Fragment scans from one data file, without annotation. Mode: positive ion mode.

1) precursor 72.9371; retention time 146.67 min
LOW, up to 4% at m/z 41.830.
MID, 4 to 15% at m/z 45.034 / 55.958.
HIGH, 15 to 50% at m/z 42.034 / 44.050.
TOP, over 50% at m/z 55.935 / 72.937.

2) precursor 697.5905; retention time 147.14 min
MID, 4 to 15% at m/z 329.243.
TOP, over 50% at m/z 697.588.

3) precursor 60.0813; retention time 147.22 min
MID, 4 to 15% at m/z 60.081.
HIGH, 15 to 50% at m/z 45.058.
TOP, over 50% at m/z 44.050.

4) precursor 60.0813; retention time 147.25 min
LOW, up to 4% at m/z 43.028.
MID, 4 to 15% at m/z 43.019 / 60.081.
HIGH, 15 to 50% at m/z 45.058.
TOP, over 50% at m/z 44.050.

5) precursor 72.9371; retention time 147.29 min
MID, 4 to 15% at m/z 41.026 / 42.035 / 56.050.
HIGH, 15 to 50% at m/z 55.935.
TOP, over 50% at m/z 44.050 / 72.937.

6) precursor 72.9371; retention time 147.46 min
MID, 4 to 15% at m/z 41.041 / 42.035 / 43.043 / 44.013 / 45.033 / 45.054 / 57.053.
TOP, over 50% at m/z 44.050 / 55.935 / 72.938.

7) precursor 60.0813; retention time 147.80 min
MID, 4 to 15% at m/z 43.019 / 60.081.
HIGH, 15 to 50% at m/z 45.058.
TOP, over 50% at m/z 44.050.

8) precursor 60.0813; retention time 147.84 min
LOW, up to 4% at m/z 43.019.
MID, 4 to 15% at m/z 60.081.
HIGH, 15 to 50% at m/z 45.058.
TOP, over 50% at m/z 44.050.

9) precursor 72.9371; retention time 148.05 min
LOW, up to 4% at m/z 45.034.
MID, 4 to 15% at m/z 43.018 / 43.034 / 58.060.
TOP, over 50% at m/z 44.050 / 55.935 / 72.937.

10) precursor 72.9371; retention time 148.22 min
MID, 4 to 15% at m/z 44.013 / 45.035 / 56.049 / 57.057.
HIGH, 15 to 50% at m/z 42.035 / 45.053.
TOP, over 50% at m/z 44.050 / 55.935 / 72.937.

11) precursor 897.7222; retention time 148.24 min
LOW, up to 4% at m/z 90.977 / 226.948 / 442.958 / 489.805 / 558.846 / 561.868 / 659.750 / 761.722 / 827.937 / 829.547 / 829.723 / 830.564.
TOP, over 50% at m/z 897.729.

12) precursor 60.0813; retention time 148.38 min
MID, 4 to 15% at m/z 43.029 / 60.081.
HIGH, 15 to 50% at m/z 45.058.
TOP, over 50% at m/z 44.050.

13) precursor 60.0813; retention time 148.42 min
MID, 4 to 15% at m/z 60.082.
HIGH, 15 to 50% at m/z 45.058.
TOP, over 50% at m/z 44.050.

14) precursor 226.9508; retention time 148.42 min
LOW, up to 4% at m/z 46.986 / 55.053 / 166.966.
MID, 4 to 15% at m/z 43.019 / 73.041 / 144.917 / 167.021 / 197.028.
TOP, over 50% at m/z 90.977.

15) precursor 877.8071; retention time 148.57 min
MID, 4 to 15% at m/z 579.525 / 605.541.
HIGH, 15 to 50% at m/z 603.533 / 877.803.
TOP, over 50% at m/z 577.517 / 578.521 / 604.537.

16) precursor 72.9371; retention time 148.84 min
LOW, up to 4% at m/z 45.033.
MID, 4 to 15% at m/z 57.056.
TOP, over 50% at m/z 44.050 / 55.935 / 72.937.

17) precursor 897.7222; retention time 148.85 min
LOW, up to 4% at m/z 897.855.
TOP, over 50% at m/z 897.730.

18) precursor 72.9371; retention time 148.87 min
LOW, up to 4% at m/z 44.237.
MID, 4 to 15% at m/z 41.039.
HIGH, 15 to 50% at m/z 42.034.
TOP, over 50% at m/z 44.050 / 55.934 / 72.938.

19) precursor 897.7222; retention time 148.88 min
LOW, up to 4% at m/z 226.942.
TOP, over 50% at m/z 897.730.

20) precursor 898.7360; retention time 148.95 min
LOW, up to 4% at m/z 94.016 / 111.118 / 184.068 / 288.919 / 559.806 / 590.522 / 802.274 / 806.569 / 830.568.
TOP, over 50% at m/z 898.732.

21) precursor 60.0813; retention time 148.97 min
LOW, up to 4% at m/z 43.028.
MID, 4 to 15% at m/z 43.018 / 60.080.
HIGH, 15 to 50% at m/z 45.058.
TOP, over 50% at m/z 44.050.

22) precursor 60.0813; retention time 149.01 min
MID, 4 to 15% at m/z 60.081.
HIGH, 15 to 50% at m/z 45.058.
TOP, over 50% at m/z 44.050.

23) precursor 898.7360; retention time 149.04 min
LOW, up to 4% at m/z 64.975 / 200.952 / 226.943 / 273.852 / 454.954 / 600.509 / 642.499 / 807.699.
TOP, over 50% at m/z 898.736.

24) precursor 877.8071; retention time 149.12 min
MID, 4 to 15% at m/z 579.525 / 605.540.
HIGH, 15 to 50% at m/z 577.518 / 603.534 / 877.804.
TOP, over 50% at m/z 578.522 / 604.537.

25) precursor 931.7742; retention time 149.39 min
LOW, up to 4% at m/z 46.067 / 72.081.
TOP, over 50% at m/z 74.097 / 931.772.

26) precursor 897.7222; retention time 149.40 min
LOW, up to 4% at m/z 641.479.
TOP, over 50% at m/z 897.730.

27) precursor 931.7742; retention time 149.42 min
LOW, up to 4% at m/z 72.081.
HIGH, 15 to 50% at m/z 74.097.
TOP, over 50% at m/z 931.768.

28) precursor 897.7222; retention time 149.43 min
LOW, up to 4% at m/z 85.949 / 681.917.
TOP, over 50% at m/z 897.728.

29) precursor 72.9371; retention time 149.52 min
LOW, up to 4% at m/z 45.033.
MID, 4 to 15% at m/z 41.039 / 44.013 / 53.039.
TOP, over 50% at m/z 44.050 / 55.935 / 72.937.

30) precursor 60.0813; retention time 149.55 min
HIGH, 15 to 50% at m/z 45.058 / 60.082.
TOP, over 50% at m/z 44.050.

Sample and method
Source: Homo sapiens
Instrument: 6545 Q-TOF LC/MS
Title: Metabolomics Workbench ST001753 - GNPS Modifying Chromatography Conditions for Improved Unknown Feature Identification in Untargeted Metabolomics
